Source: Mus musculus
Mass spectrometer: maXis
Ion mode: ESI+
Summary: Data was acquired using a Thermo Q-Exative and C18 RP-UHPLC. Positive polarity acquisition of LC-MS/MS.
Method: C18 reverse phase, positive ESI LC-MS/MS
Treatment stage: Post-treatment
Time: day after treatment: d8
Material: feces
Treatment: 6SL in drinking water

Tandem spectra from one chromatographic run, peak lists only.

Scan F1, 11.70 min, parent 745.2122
top (>60%): 745.2114
mid (5-25%): 725.5321, 725.8683, 726.1993
low (<5%): 389.2679, 409.7843, 496.3504, 380.2557, 409.2883, 467.3264, 447.3158, 438.8106, 554.8912, 351.2426, 496.8641, 157.1062, 726.0172, 726.5401

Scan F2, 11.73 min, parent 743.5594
top (>60%): 438.8083, 447.3106, 740.5345, 409.2863, 737.5346, 117.0960, 496.3455, 438.3090, 583.4207, 467.8331, 679.4954, 389.2675, 157.1113
high (25-60%): 554.9005, 175.1433, 467.3283, 740.2820, 741.5425

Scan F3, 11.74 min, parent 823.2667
top (>60%): 823.2678
mid (5-25%): 774.2227, 99.0853, 760.2209, 526.8724, 745.8851, 744.8920, 445.2941, 774.5512, 725.5674, 745.5317, 489.8594, 511.3958, 745.3020, 759.5458, 267.1855, 438.3075, 563.3876

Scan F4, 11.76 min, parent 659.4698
top (>60%): 659.4730
high (25-60%): 482.8318, 366.2576
mid (5-25%): 380.2668, 436.3081, 255.1832, 639.2376, 456.6633, 358.2362, 199.0194, 388.2590, 656.9506, 157.1165, 548.3940, 585.9041, 303.1977, 574.4265, 473.8448

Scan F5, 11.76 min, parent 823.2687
top (>60%): 823.2671
mid (5-25%): 745.2289, 774.5637, 745.5438, 447.3082, 774.8955, 439.3030, 759.5428, 555.8820, 187.1370, 779.2337, 267.1875, 497.8367, 314.2034, 395.7946, 99.0864, 526.0748, 299.0099

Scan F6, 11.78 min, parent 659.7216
top (>60%): 659.7211
mid (5-25%): 446.2928, 454.3037, 570.3878, 468.8162, 513.3619, 230.1605, 231.1585, 532.3773, 537.3832, 389.1188, 387.2583, 407.2666, 656.2520, 316.2100, 609.7589, 359.2232, 572.0555

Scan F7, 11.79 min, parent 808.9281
top (>60%): 808.9260
high (25-60%): 759.8922, 760.2281
mid (5-25%): 759.5478, 760.8875, 745.2033, 489.3400, 745.5471, 424.2914, 467.8317, 760.4536, 496.3475, 649.4534, 760.5598, 359.7373, 744.8738, 759.4789, 438.3345

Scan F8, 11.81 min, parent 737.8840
top (>60%): 467.3280, 409.2895, 380.2639, 525.3779, 389.2781, 583.4109
high (25-60%): 313.2146, 447.3144, 215.1558, 448.3150, 468.3444, 380.7663, 233.1827, 99.0873, 612.4461, 438.8086, 496.3528, 439.3034

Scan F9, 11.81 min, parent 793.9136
top (>60%): 793.9133
high (25-60%): 745.2102, 745.5470, 744.8794, 745.8810
mid (5-25%): 424.2914, 746.5486, 505.3617, 745.7313, 725.5281, 746.0131, 746.2147, 707.1949, 670.7287, 409.7904, 235.1687, 762.5753, 190.9142

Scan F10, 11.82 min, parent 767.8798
top (>60%): 745.2141, 745.5469, 744.8798
mid (5-25%): 745.8823, 746.2148, 765.2209, 745.3022, 746.5373, 725.5410, 764.5716, 764.8854, 726.1939, 381.2806, 418.7569, 743.9537, 745.3962, 717.6320, 744.5161

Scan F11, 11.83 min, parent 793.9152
top (>60%): 793.9128
high (25-60%): 745.5495, 745.2169, 744.8842, 745.8815
mid (5-25%): 746.5497, 746.2120, 409.2903, 744.9932, 744.9531, 496.3636, 247.8444
low (<5%): 115.0822, 164.9366, 117.1017, 681.7525, 776.7834, 468.8309

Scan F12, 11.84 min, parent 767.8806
top (>60%): 745.5513, 745.2136, 744.8815
high (25-60%): 745.8892, 746.2172
mid (5-25%): 746.5405, 764.5600, 746.9202, 739.9651, 745.3793, 670.7308, 744.4387, 725.8497, 728.7435, 740.5222, 746.1026, 90.9845, 710.0865

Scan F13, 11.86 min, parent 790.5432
top (>60%): 745.2155, 744.8820
high (25-60%): 745.5533, 745.8898, 746.2184
mid (5-25%): 788.9247, 511.8720, 482.8604, 554.8990, 745.3148, 380.2740, 737.5600, 367.2492, 389.2662, 670.4902
low (<5%): 505.3690, 745.9894, 496.3532

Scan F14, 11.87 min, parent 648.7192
top (>60%): 648.7217
mid (5-25%): 467.3298, 562.9094, 419.2856, 451.8183, 645.4583, 387.7615, 631.4487, 259.1088, 638.8789, 509.3550, 583.5322, 194.0263, 479.3328, 591.9182, 90.9828, 502.3798, 620.9520

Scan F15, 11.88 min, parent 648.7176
top (>60%): 648.7195
mid (5-25%): 255.0797, 327.2344, 643.2178, 563.4070, 158.9742, 329.2482, 533.3800, 345.0270, 432.8333, 548.8903, 166.9962, 189.0629, 604.8831, 117.0934, 584.6711, 614.9379, 641.9731

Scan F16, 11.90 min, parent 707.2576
top (>60%): 707.2614
high (25-60%): 692.5098, 704.0178, 670.7476, 622.0475, 505.3430, 540.3816, 613.4254, 482.8447
mid (5-25%): 319.1933, 692.7401, 700.7845, 260.1659, 409.7604, 120.9954, 671.5254, 309.1935, 374.2368

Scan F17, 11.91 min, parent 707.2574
top (>60%): 707.2618
mid (5-25%): 670.9939, 461.3116, 100.0916, 704.2349, 547.5025, 377.9394, 659.9730, 703.7756, 373.2468, 132.9911, 692.4827, 541.3887, 153.1110, 525.8624, 203.0990, 621.6004, 337.2169

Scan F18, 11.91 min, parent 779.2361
top (>60%): 779.2397
high (25-60%): 759.5606
mid (5-25%): 438.3032, 467.3302, 373.2641, 525.3815, 554.8939, 760.2222, 402.7796, 186.1328, 709.7799, 753.9127, 726.7222, 765.5182, 451.3151, 740.0306, 740.2848, 731.4352

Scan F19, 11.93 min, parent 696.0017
top (>60%): 695.9965, 659.9767
high (25-60%): 660.2360, 497.3655, 431.2955, 692.8856, 694.4983, 592.9094, 209.1411, 660.2016, 612.4402, 667.4534, 635.4557, 474.3313, 511.3484, 692.4042, 373.2561, 467.3603

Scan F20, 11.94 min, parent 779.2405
top (>60%): 779.2386
mid (5-25%): 760.2155, 759.8862, 438.3105, 776.3242, 409.2923, 744.5408, 489.3395, 759.5505, 737.5395, 634.9598, 389.2767, 223.8280
low (<5%): 492.3426, 467.3260, 774.6191, 505.3653, 774.2650

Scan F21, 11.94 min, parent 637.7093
top (>60%): 637.7083
mid (5-25%): 482.3316, 505.3590, 349.6534, 135.0159, 564.8713, 424.2922, 314.2074, 230.9929, 357.7400, 410.2664, 322.2254, 403.2816, 498.2782, 467.3292, 468.3139, 632.4561, 633.4494

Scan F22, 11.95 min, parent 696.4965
top (>60%): 696.4974
high (25-60%): 221.0102
mid (5-25%): 454.3092, 352.2492, 512.3476, 519.9334, 489.3355, 680.4960, 158.9743, 358.2480, 550.3845, 693.0245, 401.9408, 336.2312, 503.9969, 329.2758, 566.0721, 584.4001

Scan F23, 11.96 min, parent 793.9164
top (>60%): 793.9153
mid (5-25%): 745.5493, 745.2155, 744.8791, 746.2106, 745.8787, 746.5475
low (<5%): 655.9785, 746.8701, 389.2647, 540.3842, 511.8600, 331.2238, 566.1948, 656.4594, 737.5421, 186.1432, 764.4525

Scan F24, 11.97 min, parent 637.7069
top (>60%): 637.7101
mid (5-25%): 158.9711, 497.3427, 401.1501, 380.7418, 525.3669, 186.1381, 392.2672, 115.0816, 443.0867, 475.3004, 496.8279, 492.6802, 371.9756, 315.2123, 323.0537, 612.9700, 389.2765

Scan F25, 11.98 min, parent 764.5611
top (>60%): 764.5655
high (25-60%): 744.8856, 745.2133, 745.5471
mid (5-25%): 467.3290, 745.8911, 409.2861, 740.8708, 221.0173, 233.1825, 380.2601, 542.3591, 267.8590, 762.5324, 186.1432, 314.2213, 438.3040, 718.7731

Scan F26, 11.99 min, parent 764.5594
top (>60%): 764.5627
mid (5-25%): 744.8818, 745.2140, 745.5425, 745.8721, 744.7452, 371.2669, 409.2813, 175.1383, 696.7388, 496.8546, 467.3316, 389.2628
low (<5%): 447.3137, 525.8765, 563.3917, 527.0274, 688.6446

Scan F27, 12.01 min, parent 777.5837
top (>60%): 402.2781, 467.3296, 438.3024, 489.3446, 554.3970
high (25-60%): 375.2521, 179.1261, 774.8955, 775.5742, 525.3611, 409.2789, 496.8596, 409.7840, 754.4875, 735.1083, 491.3368, 723.5222, 737.5317

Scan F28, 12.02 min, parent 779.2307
top (>60%): 779.2292
low (<5%): 583.4082, 460.3174, 389.2721, 431.2993, 402.2713, 467.3332, 607.4204, 679.4794, 409.7856, 175.1408, 489.3445, 460.8221, 721.8489, 525.3608, 380.2605, 759.8819, 774.2120

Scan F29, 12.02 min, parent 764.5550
top (>60%): 764.5533
mid (5-25%): 744.8706, 745.5385, 745.2086
low (<5%): 371.2548, 438.3037, 554.8859, 117.0959, 380.2540, 409.7889, 447.3082, 554.3925, 99.0824, 351.2354, 621.4426, 745.8759, 754.1424, 728.7608

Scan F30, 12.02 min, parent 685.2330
top (>60%): 685.2330
mid (5-25%): 367.9145, 657.4484, 648.9664, 475.3244, 627.9521, 343.2321, 459.0833, 533.8745, 439.7737, 519.3578, 453.3086, 504.3391, 681.9813, 670.9640, 395.7194, 313.1283, 433.2834

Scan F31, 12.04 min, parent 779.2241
top (>60%): 779.2241
low (<5%): 489.3351, 409.2857, 364.2514, 773.5693, 186.1306, 433.2922, 431.2939, 553.3640, 725.5034, 607.4037, 467.3163, 351.2318, 641.4461, 489.8312, 409.7842, 583.9058, 563.3818

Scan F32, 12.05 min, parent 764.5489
top (>60%): 764.5480
low (<5%): 351.2329, 744.8619, 745.5274, 496.3391, 438.2993, 737.5251, 447.3056, 745.2032, 545.3876, 186.1300, 467.3204, 744.2786, 729.5091, 563.3983, 331.2155, 554.3817, 380.2612

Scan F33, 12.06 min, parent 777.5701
top (>60%): 460.8119, 373.2417, 467.3263, 375.2469, 605.9191, 496.8498, 402.2705, 186.1357, 505.3538, 438.3019, 161.1233, 744.0110, 489.3330, 460.3189, 489.8404, 583.4185
high (25-60%): 179.1265, 306.1972

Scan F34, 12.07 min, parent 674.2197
top (>60%): 674.2147
mid (5-25%): 410.2608, 373.2389, 525.3525, 562.8926, 671.0184, 281.1920, 670.9669, 533.3109, 282.2197, 659.9593, 315.2124, 671.2256, 475.1338, 569.3777, 366.2422, 401.2748, 455.3163

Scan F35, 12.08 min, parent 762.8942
top (>60%): 467.3222, 438.2973, 554.3859
high (25-60%): 737.5127, 759.8755, 409.2765, 380.2488, 496.3365, 525.3695, 438.8048, 505.3472, 389.2636, 759.5355, 175.1364, 526.3745, 612.4282, 679.4971, 133.0887

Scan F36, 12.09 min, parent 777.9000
top (>60%): 525.3652, 438.8030, 547.3712, 612.4278, 277.2113, 438.3008, 743.7701, 634.4481, 517.3636, 605.4344, 496.3457, 433.2896
high (25-60%): 679.4750, 460.3191, 605.4244, 467.8220, 161.1254, 437.2960

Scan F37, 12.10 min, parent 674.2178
top (>60%): 674.2198
mid (5-25%): 438.8037, 460.3001, 670.4832, 482.3375, 525.3646, 591.4125, 562.3821, 670.7012, 330.2227, 440.2846, 195.1316, 448.3048, 158.1010, 593.3945, 484.3109, 504.3365, 569.4030

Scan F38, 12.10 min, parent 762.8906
top (>60%): 389.2649, 380.2599, 525.3651, 438.2957, 447.3036, 409.2685, 496.8404, 467.3191, 438.8008, 737.5176, 496.3365, 759.8819, 621.4348, 495.3319
high (25-60%): 467.8260, 679.4808, 342.2259, 409.7718

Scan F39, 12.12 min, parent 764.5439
top (>60%): 764.5436
low (<5%): 409.2756, 496.3376, 389.2556, 467.8222, 467.3152, 380.2559, 583.4092, 186.1257, 447.3001, 737.5240, 438.3014, 99.0810, 525.3625, 554.3753, 745.2020, 351.2283, 505.3476

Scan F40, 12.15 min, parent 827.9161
top (>60%): 827.9171, 779.2222
high (25-60%): 779.5429, 778.8825, 780.2274
mid (5-25%): 347.2168, 779.8903, 563.3897, 554.8743, 764.5425, 743.8801, 184.8952, 504.8531, 431.2908, 722.8471, 380.2544, 191.1318, 483.3391

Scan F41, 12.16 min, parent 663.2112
top (>60%): 663.2097
mid (5-25%): 158.9669, 124.0923, 446.2882, 649.4415, 377.2521, 395.2505, 361.2508, 601.0760, 481.2959, 661.0875, 481.8717, 548.3423, 648.7150, 341.2711, 405.8454, 446.3239, 319.1853

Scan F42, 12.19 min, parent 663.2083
top (>60%): 663.2116
mid (5-25%): 620.4256, 252.9703, 90.9797, 343.8935, 490.3250, 424.2750, 366.1593, 624.0208, 659.6968, 561.3724, 639.4249, 659.9619, 453.3152, 643.0041, 661.6836, 417.2724, 158.9685

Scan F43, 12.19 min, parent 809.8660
top (>60%): 764.5413, 764.2077, 764.8713
high (25-60%): 765.2113, 765.5411
mid (5-25%): 765.1296, 563.3782, 767.5293, 764.7247, 152.0647, 765.9468, 782.3771, 764.7715, 765.0650, 409.2715, 679.4723, 518.8572, 761.2361

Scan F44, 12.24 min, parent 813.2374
top (>60%): 813.2361, 764.5400
high (25-60%): 765.2132, 764.8743, 764.2087
mid (5-25%): 765.5460, 540.3650, 764.1500, 518.3459, 337.2206, 709.4868, 233.1785, 408.2027, 764.2783, 444.7992, 749.2230, 366.2470, 87.0431

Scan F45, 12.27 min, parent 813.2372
top (>60%): 813.2375
high (25-60%): 764.8739, 764.5396
mid (5-25%): 764.1987, 765.2042, 765.8674, 765.5530, 518.3538, 755.9074, 569.3853, 467.8213, 482.3182, 172.1259, 447.3047, 373.2408, 778.1223, 627.4609, 764.3405

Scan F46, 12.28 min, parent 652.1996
top (>60%): 652.1948
mid (5-25%): 337.2095, 649.6755, 648.6878, 649.0474, 648.4549, 233.1815, 338.7152, 381.2890, 388.7511, 419.2778, 309.1404, 547.3934, 636.4275, 598.9317, 173.9856, 425.9556, 474.4153

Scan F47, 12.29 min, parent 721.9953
top (>60%): 721.9894
mid (5-25%): 569.3893, 686.2018, 650.4459, 538.3547, 439.8070, 696.8979, 489.0405, 95.0867, 469.3067, 429.8087, 439.2694, 511.8262, 409.2636, 685.4574, 477.8378, 518.8437, 663.4542

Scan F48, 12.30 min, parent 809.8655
top (>60%): 764.5408, 764.8710, 764.2054
high (25-60%): 765.2010
mid (5-25%): 765.8691, 765.5436, 784.2173, 482.8134, 202.1783, 605.4100, 117.0937, 408.7811, 606.4132, 467.8143, 179.1206, 232.2686, 765.4560, 389.2513

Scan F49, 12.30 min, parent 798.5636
top (>60%): 798.5621
mid (5-25%): 779.9048, 223.8241, 294.9449, 208.1464, 448.2941, 779.2194, 179.1232, 283.0360, 373.2460, 206.1322, 497.0699, 351.2242, 338.2104, 744.8542, 243.1642, 295.2011, 548.2755

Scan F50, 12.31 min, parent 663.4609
top (>60%): 663.4603
mid (5-25%): 525.3649, 319.1756, 554.8732, 403.2559, 469.3115, 548.3568, 643.4788, 254.0499, 469.9922, 435.2878, 316.1977, 651.5168, 659.7477, 351.7427, 636.4332, 417.7776, 430.9391

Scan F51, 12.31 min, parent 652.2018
top (>60%): 652.2009
mid (5-25%): 108.0862, 380.2495, 496.3322, 637.9185, 391.2444, 421.2875, 460.3069, 493.3412, 637.1054, 482.8357, 607.3738, 431.2900, 597.9354, 489.8326, 460.8130, 516.8402, 232.1174

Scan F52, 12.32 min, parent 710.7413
top (>60%): 710.7355
high (25-60%): 373.2454
mid (5-25%): 483.3120, 570.8804, 387.2439, 606.4384, 494.3257, 546.3737, 612.4453, 490.8143, 207.0239, 674.2370, 548.8721, 635.4355, 640.8743, 401.9294, 228.0556, 89.0578

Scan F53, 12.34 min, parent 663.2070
top (>60%): 663.2090
mid (5-25%): 374.7442, 158.9687, 525.3579, 437.2923, 496.3314, 548.3555, 577.3895
low (<5%): 389.2509, 411.2767, 497.3476, 659.3333, 371.9182, 375.1956, 474.9825, 637.6314, 660.6866, 275.1223

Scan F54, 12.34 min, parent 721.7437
top (>60%): 721.7393
high (25-60%): 688.9578
mid (5-25%): 161.0256, 689.2410, 288.1595, 305.1719, 663.4437, 380.7417, 496.3298, 623.9511, 402.2437, 257.8533, 178.1348, 402.7622, 438.3572, 585.3846, 674.7050, 681.2218

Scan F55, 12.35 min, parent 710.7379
top (>60%): 710.7385
mid (5-25%): 373.2422, 555.3829, 158.9687, 569.3738, 696.9973, 674.2272, 395.2531, 673.9598, 696.4883, 108.0922, 437.1884, 403.7548, 637.9176, 419.0253, 401.9407, 460.2891, 387.9126

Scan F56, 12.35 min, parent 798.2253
top (>60%): 798.2256
mid (5-25%): 495.8162, 467.3222, 525.8651, 313.1976, 547.3879, 402.7839, 496.8304, 244.1540, 448.0120, 218.1293, 748.5479, 438.3031, 794.0584, 460.8096, 497.8456, 632.4518, 732.9978

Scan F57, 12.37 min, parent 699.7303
top (>60%): 699.7333
high (25-60%): 424.2900
mid (5-25%): 432.2809, 403.2548, 228.9779, 445.2854, 402.7464, 681.2376, 473.9780, 339.2056, 383.9098, 598.3878, 685.2042, 158.9679, 267.1778, 696.7194, 469.3024, 482.3473

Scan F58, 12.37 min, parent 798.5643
top (>60%): 798.5618
mid (5-25%): 409.2730, 226.9528, 467.3154, 518.3546, 779.5607, 758.2521, 403.2732, 431.2812
low (<5%): 794.1371, 186.1321, 768.8605, 433.2776, 679.4773, 764.9431, 654.4473, 676.2242, 409.7773

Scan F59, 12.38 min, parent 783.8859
top (>60%): 783.8870
high (25-60%): 764.2137
mid (5-25%): 764.5339, 764.8763, 737.5177, 554.3911, 765.5278, 445.2812, 467.3138, 710.7419, 710.4557, 106.9523, 367.8998, 213.1349, 380.2494, 749.2009, 764.7616, 778.7837

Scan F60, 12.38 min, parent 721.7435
top (>60%): 721.7434
mid (5-25%): 679.4590, 97.0665, 549.3466, 117.0893, 389.2618, 90.9835, 191.1093, 639.4351, 634.8386, 662.9555, 393.2480, 688.4899, 117.1152, 344.2291, 409.2716, 438.2866, 685.7332

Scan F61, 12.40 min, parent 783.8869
top (>60%): 783.8854
mid (5-25%): 764.5367, 467.3185, 554.3923, 496.8439, 699.9868, 764.2142, 379.2419, 497.3501, 496.3428, 525.3566, 444.1617, 612.4236, 409.7783, 763.8984, 157.1068, 322.2189, 640.9236

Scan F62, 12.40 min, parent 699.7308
top (>60%): 699.7309
mid (5-25%): 482.8175, 375.2533, 410.2613, 455.2976, 696.2072, 606.4111, 401.2674, 374.2471, 469.6511, 518.3529, 652.4498, 446.2968, 475.2901, 575.7252, 592.7202, 466.2924, 572.7287

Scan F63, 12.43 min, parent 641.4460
top (>60%): 641.4520
high (25-60%): 400.7503, 117.0937, 591.3857, 547.3917, 365.7450, 373.2457, 417.2614, 377.9194, 295.0885, 158.9638, 222.9091, 612.1448, 327.2381, 553.8665, 163.0055, 294.9451, 487.3496

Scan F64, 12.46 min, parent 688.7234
top (>60%): 688.7245
mid (5-25%): 584.3849, 504.3364, 684.9783, 667.1971, 680.6978, 686.1740, 652.9518, 325.2162, 381.2470, 633.9471, 684.5205, 406.9301, 599.3742, 642.4371, 197.1165, 453.3167, 575.3882

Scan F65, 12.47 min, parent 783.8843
top (>60%): 783.8857
mid (5-25%): 409.7777
low (<5%): 554.3777, 525.3577, 409.2747, 563.3773, 764.2096, 467.3141, 380.2574, 438.7942, 526.3637, 583.9058, 764.5319, 351.2252, 554.8849, 117.0905, 389.2614, 497.3480

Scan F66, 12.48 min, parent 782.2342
top (>60%): 380.2478, 438.2959, 496.3361, 409.2719, 467.3193, 447.2951, 467.8159, 505.3494
high (25-60%): 612.4268, 679.4726, 641.4473, 438.7974, 525.3561, 621.4455, 437.2930, 157.1255, 351.2334, 117.0935

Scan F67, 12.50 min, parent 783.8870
top (>60%): 783.8853
low (<5%): 467.3159, 554.3843, 409.2741, 467.8161, 496.3410, 429.2939, 389.2586, 621.4303, 331.2167, 438.2924, 447.3001, 564.3888, 778.4660, 380.2550, 438.7901, 525.3590, 555.3867

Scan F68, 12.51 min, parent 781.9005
top (>60%): 186.1268, 447.2983, 496.3391, 438.2888, 467.3211
high (25-60%): 117.0933, 525.3548, 244.1687, 380.7544, 496.8307, 115.0769, 670.4779, 679.4701, 690.4721, 554.8766, 779.5488, 380.2495, 613.4229

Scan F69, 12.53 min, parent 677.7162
top (>60%): 677.7182
mid (5-25%): 389.2590, 675.7122, 503.6687, 496.3449, 101.0871, 479.6557, 571.0220, 244.1664, 316.1810, 221.1641, 388.7469, 496.8392, 435.2991, 663.2208, 186.1261, 410.2573, 454.9689

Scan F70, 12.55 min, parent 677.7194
top (>60%): 677.7206
mid (5-25%): 433.2866, 419.2540, 438.3040, 484.0179, 327.2241, 427.1575, 641.7405, 667.0650, 157.1246, 381.2469, 342.2224, 674.7321, 563.4242, 458.3132, 165.1081, 366.2398, 380.2572

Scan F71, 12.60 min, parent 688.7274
top (>60%): 688.7281
mid (5-25%): 447.2903, 389.2547, 349.2452, 421.2342, 431.7895, 90.9816, 526.3424, 606.3976, 422.2916, 432.2849, 621.4217, 600.4265, 685.2912, 657.4448, 146.9145, 208.1379, 680.5688

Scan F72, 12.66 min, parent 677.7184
top (>60%): 677.7154
mid (5-25%): 554.3808, 606.4222, 440.2986, 624.4423, 292.1109, 402.2713, 585.0590, 438.3000, 467.3312, 436.2782, 667.4420, 484.0016, 439.2897, 298.1729, 216.1403, 325.2232, 674.2345

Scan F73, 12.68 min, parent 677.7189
top (>60%): 677.7205
mid (5-25%): 496.8467, 487.3362, 409.2843, 663.4594, 438.3027, 354.2373
low (<5%): 165.1051, 421.9442, 331.0900, 470.3080, 674.4635, 670.9822, 307.1862, 628.9021, 158.1002, 344.7605, 489.9861

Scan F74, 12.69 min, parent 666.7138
top (>60%): 666.7119
mid (5-25%): 439.7820, 496.3410, 158.9631, 663.4739, 387.2474, 380.7574, 396.2578, 314.1977, 563.3610, 381.7394, 467.7834, 287.1683, 420.2757, 375.2690, 614.9070, 90.9759, 343.2350
